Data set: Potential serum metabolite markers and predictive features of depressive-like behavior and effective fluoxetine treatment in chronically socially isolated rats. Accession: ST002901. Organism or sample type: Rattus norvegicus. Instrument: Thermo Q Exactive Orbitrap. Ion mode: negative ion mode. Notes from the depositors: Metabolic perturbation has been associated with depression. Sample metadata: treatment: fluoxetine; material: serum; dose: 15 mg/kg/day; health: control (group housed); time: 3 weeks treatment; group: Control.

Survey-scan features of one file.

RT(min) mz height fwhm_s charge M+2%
0.25 116.922 2.1e4 36 - -
0.37 92.035 1.3e5 22 - -
0.49 138.032 3.1e4 25 - -
0.49 89.035 9.8e3 29 - -
0.55 89.047 1.5e4 14 - -
0.67 89.028 4.5e4 25 - -
0.67 89.029 2.0e4 21 - -
0.67 89.030 1.1e4 29 - -
0.85 337.205 3.8e5 14 - -
0.85 381.231 2.1e5 17 - -
0.85 307.193 1.1e5 20 - -
0.85 96.960 8.4e4 24 - -
0.90 110.977 4.3e5 20 - -
0.90 141.017 5.4e4 20 - -
0.96 283.155 4.5e5 10 - -
0.96 195.103 2.7e5 17 - -
0.96 79.957 2.5e5 13 - -
0.96 211.098 1.7e5 10 - -
0.96 121.011 1.5e5 20 - -
0.96 162.983 1.5e5 20 - -
0.96 167.109 1.3e5 24 - -
0.96 231.088 9.7e4 20 - -
0.96 751.553 9.6e4 17 - -
0.96 213.150 9.3e4 23 - -
1.01 799.572 5.4e5 13 - -
1.01 132.869 4.3e5 17 - -
1.01 145.052 4.0e5 17 - -
1.01 121.031 3.8e5 13 - -
1.01 66.010 3.8e5 10 - -
1.01 158.083 3.6e5 17 - -
1.01 257.176 3.5e5 7 - -
1.01 499.293 3.3e5 13 - -
1.01 237.114 2.7e5 20 - -
1.01 185.083 2.5e5 7 - -
1.01 255.160 2.5e5 10 - -
1.01 187.041 2.4e5 20 - -
1.01 183.103 2.4e5 20 - -
1.01 123.083 2.3e5 13 - -
1.01 211.135 2.2e5 10 - -
1.01 231.932 2.1e5 10 - -
1.01 193.088 2.0e5 17 - -
1.01 100.935 1.5e5 17 - -
1.01 395.244 1.5e5 20 - -
1.01 269.176 1.5e5 17 - -
1.01 477.322 1.4e5 27 - -
1.01 139.114 1.4e5 17 - -
1.01 169.088 1.4e5 13 - -
1.01 253.145 1.3e5 17 - -
1.01 155.072 1.1e5 20 - -
1.01 141.093 1.1e5 13 - -
1.01 122.026 1.1e5 20 - -
1.01 255.124 9.4e4 24 - -
1.01 207.051 8.5e4 20 - -
1.01 389.269 8.1e4 17 - -
1.01 161.046 7.7e4 20 - -
1.01 197.119 7.5e4 17 - -
1.01 505.353 6.6e4 27 - -
1.01 71.014 6.6e4 23 - -
1.07 103.041 5.2e5 27 - -
1.07 126.937 3.7e5 13 - -
1.07 857.519 3.6e5 10 - -
1.07 116.908 3.1e5 13 - -
1.07 160.843 3.0e5 17 - -
1.07 118.905 3.0e5 13 - -
1.07 162.840 2.7e5 20 - -
1.07 92.035 2.5e5 17 - -
1.07 96.010 2.2e5 20 - -
1.07 134.866 2.2e5 17 - -
1.07 128.934 2.1e5 13 - -
1.07 75.009 1.9e5 13 - -
1.07 161.083 1.5e5 10 - -
1.07 128.037 1.4e5 17 - -
1.07 135.972 1.2e5 13 - -
1.07 120.902 9.0e4 23 - -
1.07 129.021 8.0e4 20 - -
1.07 117.021 7.5e4 20 - -
1.07 165.020 3.4e4 23 - -
1.12 409.024 4.7e4 24 - -
1.12 204.124 3.3e4 14 - -
1.12 119.948 2.3e4 10 - -
1.18 311.223 5.4e5 14 - -
1.18 138.021 5.1e5 27 - -
1.18 256.065 4.3e5 14 - -
1.18 215.166 1.8e5 10 - -
1.18 341.124 1.5e5 17 - -
1.18 146.967 7.6e4 17 - -
1.18 281.099 6.2e4 17 - -
1.18 430.127 2.8e4 14 - -
1.18 447.118 2.6e4 14 - -
1.18 254.080 2.2e4 14 - -
1.24 398.218 4.8e5 10 - -
1.24 157.067 3.9e5 34 - -
1.24 371.199 3.7e5 10 1 -
1.24 347.056 1.9e5 17 - -
1.24 208.065 5.9e4 14 - -
1.24 219.107 3.1e4 20 - -
1.24 412.198 2.9e4 14 - -
1.29 159.104 4.7e5 14 - -
1.29 271.228 4.0e5 14 - -
1.29 179.072 2.0e5 14 - -
